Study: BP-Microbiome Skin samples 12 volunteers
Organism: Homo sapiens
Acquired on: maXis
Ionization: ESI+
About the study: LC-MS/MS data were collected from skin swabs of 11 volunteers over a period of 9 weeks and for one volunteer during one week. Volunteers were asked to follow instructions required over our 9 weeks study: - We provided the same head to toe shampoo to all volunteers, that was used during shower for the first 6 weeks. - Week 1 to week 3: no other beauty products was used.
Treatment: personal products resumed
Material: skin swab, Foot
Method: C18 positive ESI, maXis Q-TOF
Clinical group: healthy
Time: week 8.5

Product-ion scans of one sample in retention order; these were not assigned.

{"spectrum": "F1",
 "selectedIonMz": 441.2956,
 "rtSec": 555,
 "masses": [441.3019, 197.2027, 157.9870, 352.6681, 185.8917, 354.1859, 158.9680, 267.1843, 238.9084, 223.1759, 424.1255, 353.6773, 127.0742, 244.8471],
 "heights": [999, 612, 551, 542, 448, 448, 431, 431, 405, 396, 370, 362, 353, 353]}

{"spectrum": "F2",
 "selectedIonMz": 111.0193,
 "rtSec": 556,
 "masses": [106.0140, 109.0132, 97.0108, 99.9404],
 "heights": [999, 481, 466, 188]}

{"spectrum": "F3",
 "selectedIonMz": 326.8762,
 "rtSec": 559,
 "masses": [90.9779, 158.9621, 266.9052, 205.8865, 302.9196, 162.9060, 258.9274, 156.0143, 282.8327, 176.9700, 286.9128, 123.9385, 285.8060, 202.8937],
 "heights": [999, 516, 385, 379, 379, 366, 359, 353, 353, 346, 346, 333, 333, 287]}

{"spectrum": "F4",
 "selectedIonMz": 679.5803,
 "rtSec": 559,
 "masses": [679.5873, 439.1994, 299.3044, 495.2708, 207.7849, 664.4487, 676.5712, 310.2782, 189.0368, 676.4336, 157.1163, 342.8744, 208.8954, 522.4628],
 "heights": [999, 626, 428, 423, 395, 329, 318, 313, 307, 307, 302, 302, 296, 296]}

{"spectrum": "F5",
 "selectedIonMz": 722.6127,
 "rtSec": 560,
 "masses": [283.2599, 255.2347, 722.6075, 720.6238, 256.2350, 227.1999, 216.9207, 640.4344, 228.1986, 117.0904, 515.8433, 271.2577, 282.1969, 257.2447],
 "heights": [999, 943, 538, 470, 413, 409, 321, 277, 265, 249, 241, 233, 229, 225]}

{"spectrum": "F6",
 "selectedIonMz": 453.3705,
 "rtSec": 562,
 "masses": [137.1326, 453.3723, 393.3593, 352.7986, 151.1434, 183.9084, 298.8222, 369.1980, 284.8130, 341.7883, 135.1194, 177.1799, 190.8913, 421.3494],
 "heights": [999, 720, 549, 532, 516, 508, 508, 500, 483, 483, 475, 450, 434, 434]}

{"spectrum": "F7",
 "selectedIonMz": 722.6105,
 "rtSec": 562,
 "masses": [255.2281, 283.2639, 269.2458, 227.1956, 720.6356, 284.2686, 317.1895, 504.8364, 722.6118, 158.1266, 184.8856, 240.9768, 661.4427, 256.2387],
 "heights": [999, 620, 589, 552, 547, 447, 363, 363, 352, 342, 321, 315, 305, 300]}

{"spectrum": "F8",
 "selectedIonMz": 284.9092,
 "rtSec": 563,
 "masses": [263.8921, 116.9744, 280.8996, 279.8976, 213.1313, 216.9212, 238.8861, 220.8621, 233.9009, 235.9027, 251.9149, 283.2234, 261.8956, 85.1167],
 "heights": [999, 897, 574, 490, 481, 481, 481, 453, 361, 324, 305, 241, 213, 56]}

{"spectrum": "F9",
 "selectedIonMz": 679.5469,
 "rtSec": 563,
 "masses": [679.5502, 677.4743, 134.0884, 425.3212, 97.0989, 125.0740, 257.2564, 90.9751, 677.6102, 174.9353, 492.4204, 676.5838, 544.7836, 216.9180],
 "heights": [999, 244, 203, 200, 197, 186, 186, 183, 181, 175, 164, 161, 156, 148]}

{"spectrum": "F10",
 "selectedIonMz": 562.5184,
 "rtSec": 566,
 "masses": [562.5229, 280.2636, 282.2744, 298.2784, 324.2937, 544.5176, 268.8216, 170.0533, 245.2395, 276.3310, 101.0726, 300.2731, 324.3504, 120.9862],
 "heights": [999, 681, 494, 450, 433, 217, 202, 193, 191, 191, 188, 188, 185, 179]}

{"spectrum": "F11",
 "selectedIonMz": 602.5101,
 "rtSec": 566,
 "masses": [602.5104, 158.9657, 255.2283, 397.7887, 306.9012, 297.2683, 466.1368, 226.9525, 475.2978, 179.1148, 148.9376, 405.3098, 453.7262, 220.8272],
 "heights": [999, 135, 116, 106, 99, 88, 87, 80, 78, 77, 71, 71, 70, 67]}

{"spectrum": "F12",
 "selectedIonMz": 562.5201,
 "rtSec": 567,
 "masses": [562.5204, 280.2591, 263.2477, 97.0658, 303.0130, 518.6166, 136.8328, 560.1483, 200.9558, 447.9938, 377.3221, 542.9720, 104.0055, 284.8087],
 "heights": [999, 799, 764, 530, 530, 530, 521, 495, 469, 469, 460, 460, 452, 452]}
